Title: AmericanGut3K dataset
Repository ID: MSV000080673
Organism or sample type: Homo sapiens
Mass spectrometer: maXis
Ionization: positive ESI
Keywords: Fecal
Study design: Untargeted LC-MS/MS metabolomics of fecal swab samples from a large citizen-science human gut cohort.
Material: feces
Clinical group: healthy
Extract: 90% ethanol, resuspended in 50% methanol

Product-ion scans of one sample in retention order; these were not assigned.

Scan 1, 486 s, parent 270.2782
mz 111.1167 | h 5.2; mz 127.1381 | h 4.4; mz 140.1386 | h 5.0; mz 228.2343 | h 3.3; mz 270.2764 | h 100.0

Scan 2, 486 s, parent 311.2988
mz 81.0674 | h 1.4; mz 85.0651 | h 1.2; mz 85.1004 | h 2.4; mz 99.0420 | h 1.2; mz 239.2307 | h 1.1; mz 241.1374 | h 2.1; mz 270.2755 | h 1.8; mz 270.2990 | h 2.0; mz 282.2969 | h 1.5; mz 291.3010 | h 1.1; mz 298.1186 | h 0.9; mz 309.3193 | h 0.8; mz 311.2946 | h 100.0

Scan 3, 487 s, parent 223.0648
mz 135.1183 | h 26.9; mz 155.9751 | h 28.0; mz 178.1220 | h 18.3; mz 190.9963 | h 55.9; mz 196.9758 | h 20.4; mz 200.9753 | h 100.0; mz 207.0318 | h 26.9; mz 208.0423 | h 22.6; mz 209.0129 | h 79.6; mz 223.0662 | h 66.7

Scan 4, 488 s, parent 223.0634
mz 122.1064 | h 14.9; mz 126.0875 | h 20.7; mz 129.9518 | h 14.1; mz 138.9712 | h 14.9; mz 151.1061 | h 16.5; mz 156.9799 | h 19.0; mz 170.1177 | h 28.1; mz 173.9279 | h 30.6; mz 175.9618 | h 16.5; mz 182.9580 | h 20.7; mz 189.0232 | h 17.4; mz 200.9689 | h 46.3; mz 201.9684 | h 19.0; mz 205.1886 | h 23.1; mz 209.0092 | h 56.2; mz 210.0126 | h 26.4; mz 210.9967 | h 13.2; mz 223.0663 | h 100.0

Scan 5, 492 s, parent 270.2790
mz 83.0843 | h 3.7; mz 270.2811 | h 100.0

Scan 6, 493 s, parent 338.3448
mz 298.3114 | h 100.0; mz 299.3139 | h 17.6; mz 338.3426 | h 15.9

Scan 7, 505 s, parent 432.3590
mz 83.0867 | h 8.6; mz 98.9834 | h 100.0; mz 99.1185 | h 3.6; mz 116.9967 | h 7.9; mz 121.0598 | h 7.5; mz 133.1105 | h 4.0; mz 135.0782 | h 4.2; mz 137.0610 | h 4.4; mz 150.0684 | h 4.4; mz 151.0753 | h 15.2; mz 164.0851 | h 19.5; mz 176.0873 | h 3.8; mz 179.0042 | h 4.3; mz 189.1031 | h 5.6; mz 191.1061 | h 61.9; mz 191.1363 | h 5.6; mz 192.1071 | h 6.5; mz 255.2370 | h 3.6; mz 267.1758 | h 4.9; mz 277.2043 | h 4.0; mz 283.2485 | h 3.6; mz 333.1027 | h 5.3; mz 379.4052 | h 3.6; mz 397.1434 | h 3.6; mz 413.3389 | h 4.9; mz 414.3538 | h 4.3; mz 430.3193 | h 6.1; mz 432.3599 | h 52.0

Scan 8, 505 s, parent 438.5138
mz 95.0883 | h 4.4; mz 98.9831 | h 100.0; mz 100.9903 | h 8.0; mz 116.9913 | h 9.7; mz 135.0118 | h 7.5; mz 235.2064 | h 3.3; mz 281.1929 | h 3.8; mz 305.1224 | h 3.8; mz 382.1895 | h 3.1

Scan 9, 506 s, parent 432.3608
mz 98.9829 | h 100.0; mz 116.9934 | h 3.9; mz 151.0761 | h 4.7; mz 164.0836 | h 4.6; mz 165.0897 | h 4.1; mz 189.0923 | h 10.0; mz 190.9131 | h 3.4; mz 191.1063 | h 22.7; mz 192.1122 | h 7.3; mz 193.0970 | h 3.7; mz 198.0109 | h 3.4; mz 212.8722 | h 3.4; mz 213.0038 | h 4.4; mz 267.1689 | h 9.0; mz 430.2846 | h 4.4; mz 430.3233 | h 3.7; mz 432.3630 | h 40.2

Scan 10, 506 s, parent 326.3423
mz 91.0580 | h 10.1; mz 182.1992 | h 8.4; mz 227.7980 | h 9.7; mz 274.2678 | h 9.1; mz 284.2941 | h 32.2; mz 285.0504 | h 7.7; mz 285.2963 | h 10.7; mz 310.3102 | h 7.0; mz 324.3275 | h 5.4; mz 326.3379 | h 100.0

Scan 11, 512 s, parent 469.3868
mz 101.0620 | h 8.9; mz 154.9956 | h 6.2; mz 179.1704 | h 10.5; mz 190.9006 | h 5.2; mz 206.1984 | h 6.2; mz 207.0838 | h 8.5; mz 268.8943 | h 8.2; mz 269.7527 | h 8.9; mz 288.1880 | h 8.5; mz 341.2872 | h 6.2; mz 411.3565 | h 6.9; mz 466.5329 | h 25.9; mz 467.3350 | h 11.8; mz 467.3753 | h 16.4; mz 467.5343 | h 33.4; mz 469.3858 | h 100.0

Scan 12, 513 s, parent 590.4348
mz 87.0431 | h 28.9; mz 88.0461 | h 6.3; mz 103.0347 | h 8.5; mz 115.1086 | h 9.5; mz 117.0884 | h 7.4; mz 131.0683 | h 6.9; mz 133.0848 | h 14.3; mz 163.1458 | h 6.1; mz 173.0774 | h 6.1; mz 173.1494 | h 13.0; mz 175.1313 | h 13.5; mz 183.1561 | h 6.3; mz 183.1772 | h 6.1; mz 209.1473 | h 6.9; mz 227.2005 | h 100.0; mz 228.2013 | h 6.7; mz 229.1980 | h 7.4; mz 291.2131 | h 12.6; mz 310.3084 | h 40.4; mz 311.3050 | h 10.2; mz 359.2899 | h 10.6; mz 430.3077 | h 6.3; mz 445.3001 | h 6.7; mz 451.3900 | h 6.3; mz 587.4064 | h 25.8; mz 588.3922 | h 23.9; mz 588.8712 | h 8.0; mz 588.9053 | h 9.8

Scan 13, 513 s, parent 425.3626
mz 83.0838 | h 10.0; mz 87.0308 | h 7.6; mz 90.0696 | h 12.4; mz 99.0790 | h 8.8; mz 117.0885 | h 8.5; mz 131.0853 | h 6.0; mz 153.1207 | h 6.6; mz 159.1149 | h 9.4; mz 166.1241 | h 7.3; mz 173.1444 | h 10.9; mz 183.1738 | h 10.0; mz 190.0598 | h 6.0; mz 215.1438 | h 5.7; mz 215.9885 | h 10.9; mz 224.1171 | h 5.4; mz 225.1219 | h 6.0; mz 233.1728 | h 6.0; mz 239.1443 | h 6.6; mz 307.2656 | h 8.5; mz 325.2294 | h 6.0; mz 363.2349 | h 6.9; mz 363.3342 | h 5.1; mz 367.2683 | h 4.8; mz 378.1698 | h 4.8; mz 408.9951 | h 5.1; mz 423.3060 | h 8.8; mz 423.3686 | h 8.2; mz 425.3569 | h 100.0

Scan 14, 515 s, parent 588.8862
mz 77.0592 | h 13.5; mz 87.0424 | h 22.7; mz 102.0990 | h 7.6; mz 115.1113 | h 69.0; mz 117.0925 | h 53.2; mz 157.1282 | h 7.6; mz 167.1099 | h 8.5; mz 173.1546 | h 16.3; mz 174.1561 | h 7.8; mz 175.1291 | h 17.4; mz 193.1165 | h 7.8; mz 199.1333 | h 8.3; mz 199.1675 | h 11.0; mz 214.1234 | h 11.5; mz 227.2005 | h 51.9; mz 228.2043 | h 15.1; mz 232.1949 | h 8.0; mz 233.1733 | h 38.5; mz 239.1509 | h 8.5; mz 311.2931 | h 8.0; mz 345.2404 | h 7.6; mz 346.3729 | h 8.9; mz 413.2274 | h 8.9; mz 558.0201 | h 8.5; mz 585.8979 | h 9.4; mz 586.4138 | h 13.3; mz 586.5854 | h 8.7; mz 588.8901 | h 100.0

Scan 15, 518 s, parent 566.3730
mz 103.0459 | h 17.2; mz 105.0704 | h 8.9; mz 117.0872 | h 9.6; mz 119.8347 | h 10.9; mz 165.1603 | h 8.3; mz 175.1362 | h 25.2; mz 180.1827 | h 8.9; mz 199.1738 | h 8.0; mz 225.2216 | h 9.6; mz 227.2010 | h 19.2; mz 228.2101 | h 10.5; mz 263.1187 | h 17.2; mz 282.2760 | h 38.3; mz 283.2774 | h 25.2; mz 284.2974 | h 10.5; mz 298.2744 | h 11.5; mz 299.2984 | h 20.8; mz 300.3087 | h 8.9; mz 310.3082 | h 33.2; mz 313.1805 | h 10.2; mz 327.3370 | h 22.4; mz 373.1953 | h 8.9; mz 391.1947 | h 9.3; mz 399.2692 | h 8.3; mz 524.6446 | h 9.3; mz 563.3716 | h 9.6; mz 564.3948 | h 26.5; mz 566.3748 | h 100.0

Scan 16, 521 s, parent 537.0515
mz 87.0421 | h 16.6; mz 97.0650 | h 10.4; mz 108.0825 | h 10.1; mz 116.0759 | h 10.4; mz 117.0902 | h 82.5; mz 118.0912 | h 18.1; mz 133.0869 | h 12.6; mz 175.1298 | h 50.0; mz 176.7953 | h 10.1; mz 186.1221 | h 49.4; mz 198.9021 | h 10.1; mz 204.1552 | h 18.4; mz 214.1324 | h 10.1; mz 215.1439 | h 10.4; mz 219.1685 | h 11.4; mz 225.0425 | h 15.3; mz 233.1714 | h 22.7; mz 251.1801 | h 23.3; mz 281.2881 | h 16.0; mz 282.2786 | h 100.0; mz 283.2840 | h 18.1; mz 285.0114 | h 12.0; mz 291.2190 | h 9.5; mz 302.2099 | h 9.5; mz 329.2592 | h 12.6; mz 389.2466 | h 14.1; mz 413.1378 | h 10.1; mz 534.5665 | h 11.4

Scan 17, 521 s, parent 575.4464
mz 77.0483 | h 8.7; mz 87.0410 | h 4.2; mz 89.0589 | h 4.2; mz 98.9807 | h 5.1; mz 115.0813 | h 7.1; mz 117.0550 | h 5.1; mz 117.0888 | h 15.9; mz 132.0661 | h 4.6; mz 144.1037 | h 4.8; mz 157.0488 | h 4.9; mz 159.0862 | h 5.8; mz 165.0877 | h 4.4; mz 171.1374 | h 16.1; mz 172.1408 | h 4.6; mz 173.1216 | h 5.7; mz 176.1444 | h 4.4; mz 199.1682 | h 100.0; mz 200.1730 | h 18.9; mz 227.2001 | h 68.9; mz 233.1716 | h 8.0; mz 256.2248 | h 5.8; mz 269.2870 | h 4.8; mz 278.2889 | h 5.3; mz 311.2912 | h 12.2; mz 312.2900 | h 4.2; mz 407.3403 | h 8.5; mz 554.5262 | h 6.9; mz 573.3680 | h 20.8

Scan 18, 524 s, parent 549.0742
mz 87.0435 | h 8.7; mz 99.0773 | h 17.0; mz 109.1041 | h 11.3; mz 117.0896 | h 100.0; mz 145.1030 | h 8.4; mz 146.1125 | h 10.6; mz 157.1189 | h 12.9; mz 175.1040 | h 10.3; mz 175.1349 | h 89.4; mz 176.1454 | h 16.7; mz 185.1570 | h 10.9; mz 204.1518 | h 19.0; mz 233.1755 | h 41.5; mz 281.2993 | h 10.0; mz 282.2816 | h 12.5; mz 291.2226 | h 15.8; mz 296.3075 | h 11.3; mz 297.2776 | h 8.7; mz 309.2813 | h 11.6; mz 311.2887 | h 17.7; mz 312.3050 | h 9.3; mz 329.2364 | h 10.3; mz 349.2771 | h 9.0; mz 446.4532 | h 14.8; mz 486.0428 | h 9.6; mz 500.4645 | h 9.6; mz 515.4521 | h 10.6; mz 546.3665 | h 11.3

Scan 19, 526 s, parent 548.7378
mz 99.0807 | h 5.1; mz 108.0847 | h 11.3; mz 115.0728 | h 6.2; mz 117.0896 | h 100.0; mz 118.0956 | h 9.5; mz 137.1062 | h 6.2; mz 138.1370 | h 6.6; mz 146.1118 | h 26.7; mz 175.1313 | h 74.5; mz 176.1401 | h 4.9; mz 199.1735 | h 5.4; mz 210.1220 | h 5.4; mz 211.2002 | h 5.3; mz 213.1577 | h 5.3; mz 213.8620 | h 4.9; mz 216.8829 | h 5.8; mz 227.1970 | h 8.8; mz 228.2063 | h 6.0; mz 233.1730 | h 29.8; mz 239.2339 | h 5.6; mz 251.1876 | h 7.4; mz 262.1982 | h 6.6; mz 292.2182 | h 6.0; mz 309.7022 | h 7.2; mz 311.3194 | h 6.6; mz 524.3411 | h 5.6; mz 531.1994 | h 6.8; mz 545.3975 | h 7.6

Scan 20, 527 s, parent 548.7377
mz 99.0787 | h 10.6; mz 108.0826 | h 6.0; mz 115.0763 | h 22.3; mz 117.0905 | h 94.8; mz 118.0943 | h 26.3; mz 119.1027 | h 6.2; mz 135.0924 | h 7.2; mz 141.1268 | h 6.0; mz 145.0845 | h 5.8; mz 146.1125 | h 25.7; mz 157.1227 | h 6.8; mz 175.1313 | h 100.0; mz 199.1713 | h 7.2; mz 204.1579 | h 13.0; mz 215.1666 | h 5.6; mz 233.1753 | h 84.3; mz 252.2671 | h 5.6; mz 291.2144 | h 14.5; mz 294.3265 | h 5.8; mz 311.0866 | h 5.6; mz 355.2193 | h 6.8; mz 425.2941 | h 7.8; mz 459.3708 | h 8.4; mz 485.9865 | h 6.6; mz 494.0115 | h 6.2; mz 502.7918 | h 6.4; mz 524.2269 | h 7.4; mz 545.3665 | h 16.3

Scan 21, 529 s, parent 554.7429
mz 79.0185 | h 6.7; mz 81.0304 | h 32.7; mz 97.0612 | h 10.5; mz 99.0798 | h 18.0; mz 108.0864 | h 6.3; mz 117.0903 | h 100.0; mz 119.0880 | h 7.9; mz 134.0882 | h 8.3; mz 156.0978 | h 6.9; mz 157.1068 | h 8.1; mz 158.1033 | h 11.7; mz 175.1320 | h 48.5; mz 186.1223 | h 37.6; mz 193.1519 | h 6.7; mz 204.1573 | h 9.3; mz 215.1434 | h 24.4; mz 233.1706 | h 36.0; mz 244.1709 | h 9.7; mz 255.1524 | h 9.7; mz 260.1818 | h 9.1; mz 262.1812 | h 8.1; mz 291.2152 | h 23.2; mz 292.2204 | h 6.5; mz 311.2834 | h 6.9; mz 389.2561 | h 7.1; mz 545.3537 | h 6.7; mz 551.3660 | h 6.7; mz 552.5274 | h 6.5

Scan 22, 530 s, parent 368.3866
mz 183.1943 | h 76.3; mz 184.1691 | h 55.2; mz 200.1998 | h 42.1; mz 221.2214 | h 71.0; mz 231.0624 | h 100.0; mz 349.2968 | h 47.4

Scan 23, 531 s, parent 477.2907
mz 98.9827 | h 100.0; mz 116.9915 | h 5.9; mz 146.9162 | h 6.4; mz 151.0763 | h 5.7; mz 157.0137 | h 4.5; mz 207.2231 | h 8.5; mz 254.0451 | h 10.0; mz 257.2223 | h 5.3; mz 267.1686 | h 19.5; mz 268.1691 | h 5.1; mz 270.3143 | h 5.1; mz 272.7825 | h 6.4; mz 291.1648 | h 4.7; mz 309.1056 | h 16.6; mz 311.1162 | h 5.7; mz 327.1143 | h 7.4; mz 365.1652 | h 29.5; mz 382.3089 | h 9.6; mz 384.1623 | h 4.5; mz 386.2787 | h 4.7; mz 412.3608 | h 5.5; mz 421.2201 | h 5.9; mz 422.2390 | h 6.4; mz 435.3563 | h 18.0; mz 474.3201 | h 6.2; mz 475.3812 | h 6.2; mz 475.4159 | h 5.5; mz 477.2928 | h 5.9

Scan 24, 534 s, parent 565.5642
mz 87.0442 | h 20.9; mz 99.0783 | h 8.4; mz 146.1168 | h 10.0; mz 175.1326 | h 33.7; mz 195.1168 | h 10.0; mz 204.1519 | h 10.9; mz 227.2116 | h 12.8; mz 233.1717 | h 18.9; mz 241.1671 | h 10.9; mz 257.2203 | h 10.6; mz 262.1930 | h 10.6; mz 269.2769 | h 11.7; mz 281.2935 | h 11.4; mz 282.2769 | h 62.9; mz 283.2767 | h 13.1; mz 292.2177 | h 14.5; mz 299.3038 | h 34.5; mz 310.3150 | h 100.0; mz 311.3078 | h 10.6; mz 312.1783 | h 8.6; mz 327.2722 | h 10.9; mz 327.3370 | h 37.0; mz 347.2478 | h 8.6; mz 476.0453 | h 10.6; mz 547.5565 | h 8.1; mz 562.3326 | h 17.3; mz 563.3741 | h 16.7; mz 565.5705 | h 86.3

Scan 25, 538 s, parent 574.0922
mz 81.0297 | h 73.3; mz 81.0675 | h 13.2; mz 87.0422 | h 58.5; mz 108.0841 | h 13.2; mz 115.0763 | h 29.3; mz 117.0899 | h 100.0; mz 118.0924 | h 23.0; mz 123.1251 | h 12.5; mz 146.1141 | h 14.5; mz 175.1315 | h 90.1; mz 176.7836 | h 10.9; mz 186.1217 | h 24.7; mz 200.1216 | h 19.1; mz 213.1703 | h 10.5; mz 215.1487 | h 17.1; mz 233.1761 | h 33.5; mz 242.9517 | h 11.8; mz 244.1694 | h 14.8; mz 261.1802 | h 9.2; mz 330.1925 | h 8.9; mz 407.2986 | h 9.2; mz 429.2863 | h 17.4; mz 447.2824 | h 14.5; mz 469.3132 | h 9.2; mz 505.3388 | h 12.8; mz 570.5774 | h 9.9; mz 571.4188 | h 48.0; mz 572.4204 | h 17.8

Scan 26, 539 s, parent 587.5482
mz 81.0280 | h 4.4; mz 87.0394 | h 5.0; mz 99.0805 | h 5.4; mz 117.0901 | h 13.5; mz 131.0351 | h 6.0; mz 148.0874 | h 4.8; mz 151.1491 | h 5.4; mz 156.0961 | h 6.0; mz 183.1014 | h 5.8; mz 186.1217 | h 6.6; mz 199.0349 | h 4.8; mz 231.1952 | h 4.4; mz 233.1710 | h 7.8; mz 243.1574 | h 4.8; mz 264.1611 | h 5.0; mz 284.2612 | h 4.6; mz 302.2093 | h 7.4; mz 349.2681 | h 6.4; mz 441.3100 | h 6.6; mz 454.3229 | h 4.6; mz 463.8289 | h 6.2; mz 475.1996 | h 4.4; mz 505.2977 | h 5.8; mz 563.3627 | h 4.8; mz 583.4393 | h 6.4; mz 585.4114 | h 14.3; mz 587.5540 | h 100.0

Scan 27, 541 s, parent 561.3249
mz 227.1983 | h 4.3; mz 281.2932 | h 10.8; mz 282.2789 | h 88.8; mz 283.2808 | h 5.3; mz 299.3048 | h 20.4; mz 309.3252 | h 11.9; mz 310.3095 | h 100.0; mz 311.3173 | h 4.0; mz 327.3382 | h 11.4; mz 559.3817 | h 14.0; mz 561.3252 | h 7.9

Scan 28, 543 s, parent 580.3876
mz 81.0298 | h 11.5; mz 115.0778 | h 19.7; mz 117.0906 | h 38.2; mz 175.1344 | h 13.3; mz 215.1477 | h 14.9; mz 220.1185 | h 12.6; mz 227.2025 | h 18.7; mz 228.8116 | h 8.7; mz 229.1419 | h 17.2; mz 233.1739 | h 12.3; mz 248.1651 | h 18.7; mz 255.2301 | h 22.8; mz 273.1905 | h 17.4; mz 274.1889 | h 11.3; mz 282.2822 | h 11.3; mz 283.2657 | h 10.3; mz 302.2122 | h 10.5; mz 310.3136 | h 11.3; mz 322.2148 | h 11.0; mz 324.2887 | h 12.6; mz 340.3434 | h 9.2; mz 380.2346 | h 14.9; mz 389.2523 | h 15.9; mz 429.7657 | h 9.5; mz 494.3273 | h 9.5; mz 577.4280 | h 13.3; mz 577.5433 | h 10.8; mz 580.3878 | h 100.0

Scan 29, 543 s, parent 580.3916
mz 81.0297 | h 26.7; mz 117.0898 | h 56.4; mz 175.1321 | h 16.0; mz 186.1230 | h 17.5; mz 200.1183 | h 9.2; mz 215.1459 | h 32.5; mz 227.2028 | h 17.5; mz 233.1702 | h 25.1; mz 282.2779 | h 47.2; mz 296.2414 | h 11.0; mz 299.2270 | h 14.7; mz 310.3580 | h 10.4; mz 324.2802 | h 11.7; mz 339.3082 | h 11.4; mz 363.8852 | h 9.2; mz 399.2199 | h 9.5; mz 429.2941 | h 12.3; mz 435.3200 | h 10.1; mz 447.2906 | h 11.0; mz 503.3175 | h 11.7; mz 533.2891 | h 9.2; mz 577.5464 | h 11.7; mz 577.8646 | h 9.5; mz 578.4145 | h 23.6; mz 580.3874 | h 100.0

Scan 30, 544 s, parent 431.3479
mz 85.1007 | h 5.4; mz 98.9828 | h 100.0; mz 116.9948 | h 6.8; mz 128.0605 | h 4.8; mz 138.0978 | h 3.6; mz 151.0731 | h 4.4; mz 165.0943 | h 7.0; mz 166.0907 | h 4.4; mz 167.0723 | h 12.2; mz 169.1921 | h 3.7; mz 179.1720 | h 3.1; mz 195.1114 | h 3.1; mz 221.0773 | h 5.2; mz 221.1222 | h 4.3; mz 237.2278 | h 3.2; mz 269.2346 | h 4.4; mz 270.8083 | h 3.1; mz 296.8110 | h 4.0; mz 329.9289 | h 3.5; mz 375.2336 | h 3.5; mz 429.2814 | h 11.0; mz 431.3513 | h 42.1
